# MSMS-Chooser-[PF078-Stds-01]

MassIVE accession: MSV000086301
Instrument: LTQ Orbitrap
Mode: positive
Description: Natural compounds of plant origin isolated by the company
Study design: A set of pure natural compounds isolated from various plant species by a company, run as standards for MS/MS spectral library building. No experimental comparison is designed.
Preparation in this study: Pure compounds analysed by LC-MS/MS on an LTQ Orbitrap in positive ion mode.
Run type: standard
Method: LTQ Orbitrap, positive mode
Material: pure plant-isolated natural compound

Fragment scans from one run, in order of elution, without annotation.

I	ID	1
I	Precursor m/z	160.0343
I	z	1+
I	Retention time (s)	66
81.0175   100.0 | 79.0217   70.6 | 82.0208   62.5 | 80.0251   61.0 | 80.0209   20.4 | 118.0018   8.0 |
72.0814   5.6 | 65.9941   4.4
//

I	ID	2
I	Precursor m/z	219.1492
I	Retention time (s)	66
159.0066   100.0 | 61.0113   14.8 | 58.0658   11.5 | 200.9988   9.2 | 174.0913   7.7 | 134.9564   6.1 |
150.9516   4.4 | 196.9569   4.0
//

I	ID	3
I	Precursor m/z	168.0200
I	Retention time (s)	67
78.0139   100.0 | 62.9906   63.3 | 108.0165   59.2 | 79.0216   40.5 | 134.9560   39.9 | 150.9512   38.9 |
138.0182   32.7 | 61.0113   23.4 | 152.9667   22.6 | 144.9880   19.5 | 123.9914   18.7 | 134.9198   13.3 |
62.0191   12.3 | 114.9859   12.0 | 129.0128   10.2 | 90.9481   8.5 | 99.0115   8.0 | 145.9857   6.7 |
152.9304   6.6 | 131.0068   5.7 | 80.0096   5.6 | 115.9838   4.9
//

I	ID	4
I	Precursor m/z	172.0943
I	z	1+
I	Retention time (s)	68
172.0943   100.0 | 148.9770   21.0 | 130.9663   13.9 | 94.0322   12.7 | 89.9403   9.1 | 107.9504   5.9 |
128.9506   5.3 | 168.9030   5.1 | 97.0103   4.8 | 107.0325   4.7 | 113.9619   4.5
//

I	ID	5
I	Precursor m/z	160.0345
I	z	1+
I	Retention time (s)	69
81.0174   100.0 | 79.0216   82.8 | 82.0207   74.7 | 80.0250   64.2 | 80.0209   24.4 | 118.0013   9.0 |
72.0813   5.8 | 116.0052   5.0 | 63.9984   4.7
//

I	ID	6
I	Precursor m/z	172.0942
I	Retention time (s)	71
172.0942   100.0 | 148.9767   38.1 | 130.9661   16.0 | 94.0322   12.3 | 89.9401   10.3 | 107.9509   6.4 |
119.1257   5.5
//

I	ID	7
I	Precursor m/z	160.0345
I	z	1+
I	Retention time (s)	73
81.0175   100.0 | 79.0217   76.2 | 80.0250   62.0 | 82.0207   60.6 | 80.0209   22.7 | 118.0015   7.6 |
65.9940   4.6 | 116.0054   4.6 | 63.9984   4.0
//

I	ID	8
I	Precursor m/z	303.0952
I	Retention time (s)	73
62.0192   100.0 | 224.9456   77.2 | 223.9442   48.3 | 165.0070   45.1 | 270.0970   43.7 | 225.0105   21.9 |
225.9404   21.4 | 61.0114   20.5 | 64.0149   18.7 | 255.0750   16.6 | 63.0224   16.2 | 242.9555   14.5 |
90.9483   12.7 | 71.9299   12.3 | 63.0187   9.0 | 55.9351   8.3 | 266.9193   6.8
//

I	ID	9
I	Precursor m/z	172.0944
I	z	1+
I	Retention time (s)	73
172.0944   100.0 | 148.9772   38.0 | 94.0324   16.5 | 130.9668   13.8 | 89.9402   12.4 | 125.9607   7.0 |
107.9507   6.8 | 107.9895   5.4
//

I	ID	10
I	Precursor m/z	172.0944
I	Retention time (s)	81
172.0940   100.0 | 148.9770   48.5 | 130.9662   22.7 | 94.0323   21.1 | 89.9402   16.0 | 107.9507   9.9 |
128.9506   8.9 | 125.9610   7.2 | 71.9296   4.8
//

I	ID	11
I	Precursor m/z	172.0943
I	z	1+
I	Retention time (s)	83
172.0941   100.0 | 148.9768   50.8 | 130.9663   23.4 | 94.0323   16.5 | 89.9400   14.1 | 107.9504   8.7 |
150.0139   7.7 | 146.0598   4.6 | 71.9300   4.2 | 125.9605   4.2
//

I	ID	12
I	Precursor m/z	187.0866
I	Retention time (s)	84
187.0863   100.0 | 55.9351   25.9 | 181.9508   23.3 | 105.9349   20.0 | 163.9404   19.7 | 128.9505   18.4 |
146.9609   16.9 | 156.0683   16.2 | 90.9481   15.6 | 123.9453   12.9 | 118.9427   10.9 | 153.9557   9.6 |
142.9498   8.7 | 144.0686   8.2 | 118.9672   8.1 | 74.9534   7.8 | 113.9636   7.8 | 135.9452   7.6 |
119.9745   6.5 | 71.9299   5.7 | 165.0625   5.4
//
